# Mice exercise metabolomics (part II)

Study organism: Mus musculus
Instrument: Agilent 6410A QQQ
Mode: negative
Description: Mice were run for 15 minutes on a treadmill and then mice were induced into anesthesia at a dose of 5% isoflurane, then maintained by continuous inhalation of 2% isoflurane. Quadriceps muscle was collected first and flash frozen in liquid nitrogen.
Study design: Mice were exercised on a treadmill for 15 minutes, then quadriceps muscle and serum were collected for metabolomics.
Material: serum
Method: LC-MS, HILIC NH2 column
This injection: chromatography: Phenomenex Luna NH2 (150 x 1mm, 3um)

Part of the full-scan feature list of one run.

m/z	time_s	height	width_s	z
135.976	579	8.1e2	15	-
261.137	580	1.1e3	36	-
241.221	581	1.7e3	21	-
253.219	581	9.9e2	9	-
174.957	583	1.4e3	9	-
210.927	583	1.2e3	16	-
205.057	583	7.5e2	15	-
417.081	585	7.7e2	10	-
275.113	586	1.2e3	9	-
173.083	586	8.7e2	27	-
134.976	587	1.3e3	32	-
138.946	587	1.2e3	18	-
345.090	587	9.3e2	21	-
185.158	587	8.3e2	36	-
133.001	587	7.4e2	81	-
285.049	588	1.4e3	17	-
211.068	588	1.2e3	37	-
194.986	588	1.1e3	7	-
176.934	588	9.0e2	17	-
171.105	588	7.6e2	5	-
185.088	588	7.4e2	18	-
352.043	589	8.7e2	8	-
318.149	590	8.8e2	23	-
286.914	590	7.9e2	25	-
289.130	590	7.3e2	17	-
180.995	591	1.7e3	41	-
544.964	591	8.0e2	13	-
257.055	593	1.5e3	13	-
241.223	593	1.4e3	7	-
277.131	593	8.6e2	11	-
225.087	594	1.2e3	40	-
255.029	594	9.7e2	33	-
213.186	594	8.2e2	10	-
224.168	595	7.6e2	15	-
270.937	597	7.4e2	11	-
177.043	598	1.5e3	6	-
241.219	598	1.1e3	6	-
253.222	598	8.3e2	30	-
248.053	598	8.3e2	8	-
352.044	599	9.5e2	11	-
254.963	600	1.5e3	34	-
275.114	601	1.3e3	23	-
325.025	602	1.1e3	6	-
132.942	603	9.1e2	12	-
318.155	604	8.6e2	31	-
286.109	604	8.5e2	24	-
287.109	604	7.3e2	12	-
192.074	605	1.6e3	119	-
257.057	605	1.4e3	14	-
176.933	605	1.0e3	26	-
259.121	605	8.0e2	17	-
210.924	606	1.4e3	41	-
180.999	607	1.4e3	16	-
211.072	607	1.2e3	19	-
330.984	607	8.4e2	16	-
292.896	607	7.8e2	26	-
705.993	608	1.1e3	101	-
254.909	608	8.5e2	16	-
194.989	609	8.9e2	8	-
277.135	609	8.4e2	6	-
126.909	610	1.6e3	169	-
301.081	611	7.3e2	8	-
287.111	611	7.3e2	8	-
254.966	612	1.6e3	18	-
156.992	612	1.0e3	69	-
261.137	613	1.0e3	18	-
256.238	614	1.8e3	6	-
129.096	614	1.6e3	75	-
230.990	614	1.4e3	26	-
330.989	614	9.2e2	22	-
215.094	614	7.3e2	9	-
280.991	615	9.2e2	7	-
394.978	615	7.3e2	15	-
241.223	616	1.1e3	20	-
280.988	617	1.2e3	32	-
259.119	617	9.5e2	35	-
135.975	617	9.1e2	21	-
128.039	617	8.8e2	10	-
255.031	618	8.8e2	14	-
361.193	619	7.4e2	12	-
180.999	620	1.2e3	6	-
224.172	620	1.1e3	30	-
968.004	620	8.0e2	68	-
274.062	621	1.7e3	114	-
257.056	621	1.6e3	13	-
132.940	621	1.1e3	67	-
211.068	622	1.0e3	24	-
173.085	622	9.2e2	24	-
121.036	622	8.8e2	12	-
248.054	624	1.0e3	27	-
269.249	624	7.6e2	23	-
186.979	626	1.4e3	7	-
394.983	626	8.0e2	28	-
258.928	626	7.6e2	13	-
289.131	626	7.3e2	9	-
209.072	627	1.5e3	46	-
286.915	627	8.0e2	56	-
173.080	627	7.7e2	18	-
285.051	628	1.5e3	52	-
128.040	628	1.5e3	20	-
